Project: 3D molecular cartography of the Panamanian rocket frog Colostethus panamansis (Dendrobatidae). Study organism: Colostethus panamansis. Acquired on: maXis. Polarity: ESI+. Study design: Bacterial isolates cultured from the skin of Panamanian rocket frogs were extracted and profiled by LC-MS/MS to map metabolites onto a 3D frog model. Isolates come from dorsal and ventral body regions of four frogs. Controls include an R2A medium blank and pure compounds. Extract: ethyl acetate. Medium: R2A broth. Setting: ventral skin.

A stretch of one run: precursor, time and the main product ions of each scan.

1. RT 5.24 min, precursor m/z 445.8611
Peak m/z;Abundance
412.7611;6
409.2036;6
365.8718;12
365.8499;13
365.8206;6
353.1406;6
347.8477;21
297.1700;6
294.9202;6
286.9041;11
285.8920;100
283.8972;5
270.9323;13
270.8849;6
268.8909;22
267.8846;38
267.7641;6
256.1133;6
252.9217;8
250.8826;6
249.8714;56
247.8662;7
234.9067;8
215.1126;6
193.0777;6
185.0941;38
173.1252;5
172.9490;6
171.1054;6
159.0731;8
158.0983;7
152.0583;7
136.9283;10

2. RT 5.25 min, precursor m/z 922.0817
Peak m/z;Abundance
774.7637;12
771.0047;11
649.2133;17
533.2129;14
528.8282;17
490.2102;10
487.1628;19
477.6895;11
453.8481;12
451.1734;11
448.9124;11
448.8733;10
445.8333;30
433.9655;27
432.8841;14
431.1884;10
430.8622;100
416.8607;12
368.9082;17
365.8618;10
350.8993;43
343.1701;11
332.8850;25
326.1219;15
325.1145;48
261.0361;22
240.9258;13
218.9442;14
196.9632;28
163.0653;25
145.0559;12
136.9425;11
98.9870;15

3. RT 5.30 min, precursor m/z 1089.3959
Peak m/z;Abundance
695.6565;7
694.6934;8
645.6626;6
596.6936;13
596.1857;5
589.2283;6
526.1593;6
500.9540;14
487.1779;24
467.2080;7
414.2094;7
403.0305;7
356.1470;6
338.8952;5
326.1172;9
325.1120;100
289.0939;7
253.0684;9
247.0761;5
243.0342;8
164.0620;5
163.1016;6
163.0593;25
145.0559;7

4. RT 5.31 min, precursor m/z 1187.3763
Peak m/z;Abundance
947.7570;7
694.6953;7
650.2301;7
649.2184;25
645.1653;7
640.2598;7
614.7358;6
602.5963;6
597.7056;6
514.8489;6
507.8717;7
504.9150;6
500.9438;9
488.1984;8
487.1614;30
474.0274;5
445.8265;6
430.8647;13
402.2404;6
365.9964;9
361.1870;6
359.0058;7
338.0793;9
327.1050;13
326.1113;23
325.1122;100
289.1031;8
272.1613;6
261.0310;15
243.0952;10
219.1330;7
185.0917;6
164.0568;7
163.0574;18
145.0488;9
116.0023;7

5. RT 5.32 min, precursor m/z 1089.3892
Peak m/z;Abundance
781.1403;5
615.9600;5
614.7280;5
603.2997;5
599.7276;8
596.9016;5
575.5725;6
540.9615;8
504.2364;5
500.9428;5
488.1682;7
487.1940;9
487.1682;9
482.8352;8
481.8356;6
477.5228;6
436.8798;6
416.8874;6
356.6856;9
341.0677;6
332.1986;6
327.2967;5
327.1249;7
326.1163;25
325.1128;100
305.0513;8
289.0984;10
261.0391;5
243.0256;12
186.0932;5
163.0604;30
145.0529;13

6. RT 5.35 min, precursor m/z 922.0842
Peak m/z;Abundance
791.0615;33
726.2466;27
678.0421;35
629.8499;25
627.3453;23
596.1720;37
550.8912;38
532.8818;28
487.1602;30
455.0358;23
448.8670;46
445.8299;81
437.2156;27
434.9606;31
433.9519;25
432.1258;24
430.8479;66
416.9618;24
416.8632;34
406.1475;33
388.1204;25
371.2415;34
355.9161;38
350.8924;63
347.8560;63
332.8827;50
326.1130;56
325.1099;100
269.0905;26
243.0268;52
196.9579;98
145.0483;28
113.0517;27

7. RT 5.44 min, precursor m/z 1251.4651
Peak m/z;Abundance
836.9982;5
737.9854;4
735.1957;5
663.7609;6
658.9519;5
649.2052;10
565.0043;6
562.7137;5
561.1726;5
545.8411;4
505.1842;5
503.0667;4
488.1737;9
487.1715;23
467.8221;10
465.1811;4
451.1371;6
430.8538;4
390.1833;4
381.0072;4
375.1860;7
327.1269;5
326.1094;22
325.1129;100
290.0995;5
289.0897;14
247.0074;5
243.1098;5
243.0401;5
181.0639;5
163.0589;11
145.0477;4

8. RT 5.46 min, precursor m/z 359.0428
Peak m/z;Abundance
323.8885;13
310.8733;7
308.8757;6
285.8908;13
284.1268;5
281.1151;6
268.8900;5
267.8822;9
261.0307;5
249.8721;5
243.0286;7
239.1098;5
238.1198;13
229.9278;9
229.1501;16
225.0107;23
216.0964;5
211.0240;5
207.0046;47
205.9294;5
201.1233;5
184.1520;5
184.0737;8
173.0928;6
173.0526;6
163.0685;6
149.0581;8
145.0478;7
143.0831;5
140.9910;11
127.0389;100
109.0271;40
105.0267;5
103.0420;6
99.0405;11
98.9840;100

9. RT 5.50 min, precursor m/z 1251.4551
Peak m/z;Abundance
1074.3650;3
834.0046;4
812.2684;6
811.3115;4
789.0387;3
773.6325;4
761.7914;3
663.7742;4
661.8139;4
660.8205;3
650.2295;6
649.2106;6
646.9961;3
643.8240;5
596.9885;3
561.9059;3
552.1173;4
533.0625;4
519.0592;4
503.0576;4
488.1805;8
487.1669;33
452.1594;3
418.1077;3
359.0039;3
327.1316;3
326.1922;3
326.1098;13
325.1137;100
324.3453;3
283.0212;6
281.0041;5
261.0378;5
163.0625;10
145.0502;7

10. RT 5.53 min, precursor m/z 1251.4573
Peak m/z;Abundance
983.9600;3
956.3250;3
863.1348;3
853.9031;4
827.9654;3
798.8412;3
706.9925;3
693.9566;3
665.0305;3
663.0086;3
661.8018;3
661.7692;3
650.2291;4
649.2454;4
573.0389;4
563.6829;3
543.0567;3
527.1411;3
489.1720;4
488.1735;4
487.1656;25
451.1440;3
326.1218;14
325.1133;100
322.0899;3
291.0482;3
289.0892;10
283.0201;5
245.7753;3
219.0049;3
163.0597;20
157.9129;4
145.0515;4

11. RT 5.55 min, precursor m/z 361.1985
Peak m/z;Abundance
314.1470;8
307.8700;6
285.8969;6
268.1141;6
262.1358;5
253.9299;6
244.0960;5
243.2200;5
243.0250;6
239.1005;5
232.9672;4
229.9300;7
225.0147;11
224.9222;9
221.0964;5
214.9597;7
213.0996;6
209.0520;11
208.0020;7
207.0049;25
203.9059;6
197.0910;11
183.1151;13
155.0813;6
140.9956;12
133.0569;15
132.0706;5
129.0625;5
128.0409;8
127.0388;50
111.0219;5
110.0309;6
109.0296;54
99.0420;12
98.9851;100
97.0516;5

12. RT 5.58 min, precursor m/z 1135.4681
Peak m/z;Abundance
1127.8394;4
1001.2852;4
837.5096;5
837.0572;5
811.2631;4
746.8813;5
743.8302;4
681.1507;4
680.9238;4
671.7128;4
649.2023;4
641.0659;5
582.9805;4
581.0044;9
521.0558;7
521.0099;5
503.0555;8
487.1646;10
485.0590;6
471.2720;4
469.1505;4
423.0832;5
418.2111;4
366.8981;4
361.1685;7
326.1177;17
325.1126;100
290.0981;5
289.0913;7
283.0237;4
241.0683;4
225.0181;9
187.1104;6
163.0597;37
145.0461;18
127.0465;4

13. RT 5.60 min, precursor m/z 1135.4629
Peak m/z;Abundance
1096.0137;4
843.0450;6
841.0444;8
821.0808;6
745.2832;4
714.8574;4
703.0425;6
617.0421;4
580.9933;7
574.0888;4
559.0029;6
543.0532;4
510.2387;5
489.1700;11
488.1634;6
488.0775;4
487.1644;18
485.3851;5
452.1505;4
432.9485;4
327.1125;6
326.1228;14
325.1125;100
313.0201;5
290.1396;4
289.0905;9
284.1562;6
283.0194;9
274.0429;4
261.0299;5
253.0705;4
163.0978;6
163.0582;49
145.0488;24
97.0304;8

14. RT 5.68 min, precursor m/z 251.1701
Peak m/z;Abundance
234.1263;10
233.1373;8
232.9870;5
223.1576;5
206.1348;4
205.1500;4
195.1125;4
189.1103;4
186.1179;4
179.1364;13
178.1348;53
177.9065;4
177.0771;5
169.0976;7
168.1004;4
166.9523;5
166.0681;6
160.0933;5
149.0817;5
142.0844;4
138.0706;5
125.0778;5
123.0531;4
111.0744;6
110.0704;100

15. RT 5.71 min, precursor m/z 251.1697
Peak m/z;Abundance
249.1297;3
234.1230;15
233.1443;7
224.1519;4
223.1558;24
206.1302;8
204.1005;3
203.0950;2
188.1106;2
186.9775;2
185.9505;2
179.1373;10
179.0939;4
178.1351;66
177.0763;6
176.0749;3
169.1096;4
167.0645;4
166.1039;3
166.0632;12
163.1174;2
160.0618;2
153.0997;6
149.1102;4
142.1035;2
138.0669;2
124.0601;3
121.0377;3
120.0539;2
114.0388;2
111.0761;6
110.0707;100
109.0630;3
108.0764;3
96.0909;3

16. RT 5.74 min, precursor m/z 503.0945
Peak m/z;Abundance
467.7102;6
449.1662;4
437.1920;5
383.0096;5
362.8498;4
342.9535;5
331.1003;4
301.1561;5
288.2170;5
286.1561;5
260.1979;4
246.1349;5
243.0261;11
232.9874;5
225.0886;6
214.9718;4
207.0071;11
201.1199;5
197.0966;5
196.0795;4
195.0777;8
189.0822;7
147.1152;13
143.1196;14
130.0831;5
129.1028;7
127.0865;4
127.0452;9
109.0295;100
98.9854;8

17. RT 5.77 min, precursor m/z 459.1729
Peak m/z;Abundance
365.1543;2
317.9073;2
244.1321;3
243.0301;3
238.0929;3
225.0184;5
207.0108;4
200.1081;8
199.1075;100
191.0127;2
181.0979;10
155.1110;2
153.1031;19
151.1279;2
127.0280;2
125.0724;19
110.0375;3
109.0284;28
97.0766;8

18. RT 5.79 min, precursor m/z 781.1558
Peak m/z;Abundance
594.2131;3
589.0232;3
541.4765;3
485.0456;7
467.0381;7
459.1949;3
422.9326;4
405.0808;3
333.0406;6
315.0257;6
314.1317;3
283.0165;5
262.0342;3
261.0946;3
261.0348;31
260.1389;3
245.0374;4
244.1137;5
244.0328;8
243.0281;100
241.0213;3
227.0187;4
225.0199;32
223.0029;3
208.0135;3
207.0086;34
203.1139;3
196.9598;5
191.0635;4
189.0532;3
171.1132;3
143.1142;3
127.0399;9
110.0284;11
109.0284;64
98.9858;9

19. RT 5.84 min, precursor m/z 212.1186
Peak m/z;Abundance
202.9689;11
195.0756;54
187.0673;6
184.9542;4
167.9324;4
167.0789;4
166.9498;5
164.9913;6
154.0781;6
153.0673;14
151.0846;4
149.9043;4
149.0650;4
148.9276;4
141.9859;4
138.1011;4
126.0814;5
126.0612;6
125.0717;100
119.0615;5

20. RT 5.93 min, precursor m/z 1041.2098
Peak m/z;Abundance
904.4280;5
771.2015;6
692.9426;5
629.9363;4
589.0153;5
578.9514;4
504.0809;5
503.0584;7
485.0434;17
468.2113;5
467.0347;12
424.0924;5
423.0934;5
405.0851;7
376.9283;5
366.9665;5
340.9991;10
325.1092;5
315.0386;9
297.0303;6
292.1667;5
283.0176;11
280.0912;6
262.0641;5
262.0412;8
261.0353;28
245.0365;5
243.9768;4
243.0273;100
226.0378;5
225.0166;17
207.0051;12
189.0557;8
171.0704;5
163.0587;4
109.0348;6

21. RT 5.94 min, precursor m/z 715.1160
Peak m/z;Abundance
622.0253;6
563.2337;7
458.0236;5
452.7030;5
444.1579;6
427.0699;8
420.0755;6
418.8676;5
308.9547;5
285.0244;6
284.0240;28
283.1061;5
283.0190;100
265.0023;20
246.9994;6
244.1707;5
243.0313;8
159.0812;7
127.0366;7
112.0501;5

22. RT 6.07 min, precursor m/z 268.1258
Peak m/z;Abundance
229.1183;6
210.1223;4
194.9524;5
185.1266;4
165.1126;5
147.0812;4
145.0637;5
137.0618;15
136.9309;5
136.0955;7
136.0612;100
130.0984;7
120.0816;5
119.0269;4
109.0574;6
98.9890;11

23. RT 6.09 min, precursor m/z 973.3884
Peak m/z;Abundance
680.9561;6
636.9248;5
584.9671;6
560.0611;8
505.9255;10
487.1583;11
452.0739;6
364.6943;5
325.1141;24
313.0301;5
284.0187;12
283.0166;100
243.0206;5
187.0709;5
181.0739;5
163.0597;41
145.0489;22
132.1005;4
127.0399;8

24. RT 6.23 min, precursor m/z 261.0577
Peak m/z;Abundance
256.1315;6
243.1005;9
243.0074;6
197.0919;20
194.1376;6
191.1236;6
191.0361;9
190.9581;7
186.1043;6
184.0727;8
182.9942;6
169.1013;6
165.1130;5
162.0730;8
161.0992;8
160.8968;8
142.0472;9
136.0734;8
135.0691;14
127.0445;9
125.0505;7
121.0376;8
116.0828;12
116.0672;7
115.0361;7
109.0737;6
109.0288;36
98.9845;100
96.8962;8
96.0827;9
96.0452;8

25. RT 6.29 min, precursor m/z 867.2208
Peak m/z;Abundance
785.1371;2
506.1436;4
461.0383;5
446.0840;3
445.0753;23
349.0996;3
348.0995;15
347.0952;100
344.0899;4
325.1130;4
261.0354;5
163.0593;3
145.0496;3

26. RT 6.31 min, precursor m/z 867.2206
Peak m/z;Abundance
785.1382;4
559.0187;3
506.1404;3
462.0463;3
461.0401;7
447.0803;2
446.0692;3
445.0740;21
348.0964;16
347.0952;100
344.0882;5
325.1067;3
261.0361;4
225.0146;2
163.0594;3
145.0475;4
98.9853;3

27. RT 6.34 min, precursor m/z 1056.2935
Peak m/z;Abundance
847.1758;3
846.1953;4
845.1705;15
811.2725;3
749.1901;3
748.2003;11
747.1974;35
650.2186;9
649.2200;22
585.1465;10
522.0703;2
521.0656;20
488.1685;10
487.1673;49
451.1433;5
425.0885;4
424.0942;13
423.0905;95
327.1163;5
326.1148;13
325.1134;100
289.0893;6
279.0476;3
263.0406;3
262.0384;7
261.0384;79
225.0136;6
163.0606;21
145.0490;14
98.9859;4

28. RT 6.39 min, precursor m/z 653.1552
Peak m/z;Abundance
634.1682;3
625.1090;4
623.0787;9
560.0196;4
559.0124;17
557.7686;3
506.6555;3
506.1389;15
465.0255;4
463.0598;5
462.0366;12
461.0362;100
443.0163;3
426.1030;4
401.0899;3
401.0121;5
347.0914;14
345.0811;10
344.0860;58
325.1130;6
272.0669;3
263.0642;11
261.0359;14
231.0292;6
228.1107;3
225.0161;12
216.0532;4
213.0127;7
163.0594;5
145.0521;18
127.0383;11
117.0549;3
109.0268;4
99.0484;5
98.9851;5
97.0277;5

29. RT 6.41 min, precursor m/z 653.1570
Peak m/z;Abundance
623.0834;9
561.2554;4
559.0181;26
558.0225;3
541.0068;6
506.1404;31
503.0555;4
479.0885;3
479.0479;10
463.0554;4
462.0351;7
461.0346;86
445.0745;4
443.0328;3
425.1069;7
424.0946;4
402.9794;4
348.1003;4
347.0865;16
346.0843;14
345.0867;6
344.0868;100
338.9115;5
325.1183;4
298.9820;3
277.0922;3
263.0568;3
261.0384;26
233.1115;6
225.0148;10
213.0203;10
186.1127;4
163.0583;5
145.0482;13
127.0382;22
98.9880;7

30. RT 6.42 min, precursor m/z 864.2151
Peak m/z;Abundance
786.1428;6
785.1504;9
769.1818;4
748.2006;2
668.6978;2
649.2141;2
559.0052;5
556.1331;3
555.1369;3
506.1421;20
488.1728;3
487.1648;8
461.0415;7
446.0768;7
445.0721;54
425.1038;4
424.0880;3
423.0928;21
348.1017;9
347.0969;100
344.0878;14
326.1219;6
325.1145;44
262.0402;6
261.0379;66
225.0180;6
195.0098;2
163.0605;13
145.0496;11
127.0420;3
98.9852;6

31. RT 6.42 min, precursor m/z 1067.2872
Peak m/z;Abundance
870.1657;3
869.1526;4
868.1576;10
867.1573;32
846.1796;8
845.1728;16
770.1741;5
769.1789;9
748.1999;11
747.1989;30
650.2159;7
649.2197;26
585.1463;5
521.0682;14
489.1736;3
488.1702;7
487.1676;31
451.1428;5
446.0812;6
445.0732;45
425.0891;2
424.0943;15
423.0909;80
348.1009;4
347.0938;29
327.1220;4
326.1158;10
325.1128;100
289.0928;7
263.0474;3
262.0443;3
261.0370;83
225.0179;4
163.0603;14
145.0499;13
127.0357;3

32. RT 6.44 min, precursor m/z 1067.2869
Peak m/z;Abundance
868.1547;12
867.1546;32
847.1805;4
846.1755;9
845.1793;21
769.1713;8
749.1915;4
748.1998;13
747.1937;37
650.2202;9
649.2233;24
586.1432;3
585.1385;13
521.0648;12
488.1748;7
487.1656;41
447.0714;3
446.0799;10
445.0709;62
425.1086;3
424.0964;10
423.0907;89
348.1038;9
347.0940;30
327.1202;8
326.1172;18
325.1143;100
289.0901;6
279.0479;3
263.0472;3
262.0445;7
261.0377;83
225.0175;6
163.0591;11
145.0509;11
98.9856;3

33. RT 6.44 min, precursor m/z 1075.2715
Peak m/z;Abundance
978.2167;6
884.1246;11
883.1195;53
867.1499;10
815.6727;7
785.1379;18
767.6752;6
766.1617;13
748.1982;8
747.2004;17
717.6758;7
717.1808;23
669.1811;6
668.1913;11
651.2122;8
649.2159;16
560.0106;7
559.0220;8
555.1316;17
521.0723;6
506.1384;39
487.1566;16
445.0733;22
424.0949;7
423.0947;40
347.0953;8
327.1221;6
326.1188;23
325.1129;73
289.0894;6
279.0544;8
261.0374;100
225.0156;11
163.0604;13
145.0487;25
127.0368;7

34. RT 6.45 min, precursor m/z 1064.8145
Peak m/z;Abundance
869.1627;2
868.1671;6
867.1616;27
846.1780;10
845.1696;32
770.1838;3
769.1749;8
749.1977;3
748.1954;13
747.1995;39
650.2244;9
649.2186;29
603.1544;4
585.1395;12
549.1257;3
523.0729;3
521.0662;15
488.1774;9
487.1679;44
447.0787;2
446.0753;8
445.0732;50
425.0867;6
424.0897;7
423.0912;93
348.1023;4
347.0928;30
326.1172;15
325.1141;100
279.0502;4
262.0419;5
261.0372;82
225.0172;4
163.0604;15
145.0486;8
98.9823;5

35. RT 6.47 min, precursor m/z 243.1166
Peak m/z;Abundance
239.0446;4
238.1785;4
226.0942;8
225.0905;27
199.0963;6
198.0973;11
197.0940;100
179.0904;4
170.1036;4
153.0595;4
141.0647;20
130.0148;5
120.0732;5
114.0527;6
109.0276;20

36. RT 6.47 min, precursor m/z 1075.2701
Peak m/z;Abundance
887.1134;8
885.1249;7
884.1061;8
883.1179;58
867.1522;31
845.1802;9
815.1547;10
786.1390;8
785.1424;11
766.6761;19
766.1685;23
747.1963;8
718.1993;12
717.1760;19
668.2154;11
649.2198;19
604.1111;9
559.0082;9
555.6401;12
555.1259;23
506.1405;23
488.1694;12
487.1665;19
461.0450;11
446.0888;8
445.0699;19
425.0970;8
423.0907;41
347.0980;20
326.1189;9
325.1119;72
262.0380;10
261.0371;100
225.0152;15
163.0589;29
145.0488;19

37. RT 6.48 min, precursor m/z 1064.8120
Peak m/z;Abundance
868.1520;9
867.1515;29
846.1782;8
845.1664;24
811.2619;4
770.1883;4
769.1885;8
749.1989;3
748.1891;10
747.1966;29
650.2155;5
649.2232;29
586.1450;4
585.1391;11
521.0698;20
489.1735;4
488.1728;11
487.1637;44
446.0785;6
445.0715;42
425.1006;3
424.0918;12
423.0894;99
387.0695;4
348.0998;7
347.0961;21
327.1138;3
326.1159;15
325.1134;100
289.0937;4
279.0444;4
261.0383;82
225.0189;6
163.0602;22
146.0560;3
145.0497;10

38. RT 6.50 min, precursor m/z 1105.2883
Peak m/z;Abundance
1071.2957;4
846.1732;8
845.1771;25
811.2610;4
749.2149;5
748.2034;18
747.1902;50
683.1228;5
650.2559;10
650.2173;7
649.2279;33
586.1412;4
585.1589;11
522.0596;4
521.0706;17
520.1604;5
519.1437;10
488.1692;12
487.1647;46
451.1335;6
425.0938;8
424.0965;21
423.0917;100
359.0174;6
347.0862;4
326.1137;11
325.1125;77
289.0911;11
262.0397;19
261.1422;4
261.0878;4
261.0373;76
258.1203;4
243.0334;6
225.0134;4
163.0620;9

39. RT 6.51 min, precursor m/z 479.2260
Peak m/z;Abundance
461.0398;36
444.0492;5
401.0445;5
335.0036;7
316.9901;11
315.9644;6
314.9574;9
298.9882;13
297.9570;5
276.9951;8
275.9951;6
274.9800;6
268.9740;8
258.9234;6
255.0241;6
254.9356;9
248.0135;6
240.9762;7
238.9540;5
237.9300;6
237.0256;6
236.9295;6
232.9679;9
220.9550;8
214.9618;10
214.1596;6
211.9220;17
198.9663;7
196.9490;10
190.9651;5
156.0833;15
155.1255;6
155.0821;100
136.8987;5
125.0797;8
122.9950;6

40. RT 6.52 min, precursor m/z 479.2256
Peak m/z;Abundance
461.0403;19
401.0571;5
401.0165;10
319.9564;5
317.1351;7
316.9928;13
316.9548;5
314.9601;7
303.0336;5
280.9778;7
268.9753;8
261.0302;6
240.9388;5
238.9607;6
232.9730;21
230.9430;9
229.9180;5
225.0043;5
220.9497;5
215.9741;6
214.9611;9
212.9241;5
199.0657;5
196.9571;9
190.9623;14
189.0080;8
187.0831;7
186.9714;5
158.0909;4
157.0886;6
155.1318;6
155.0804;100
152.9857;6
144.9608;5
132.9606;5
99.0956;5
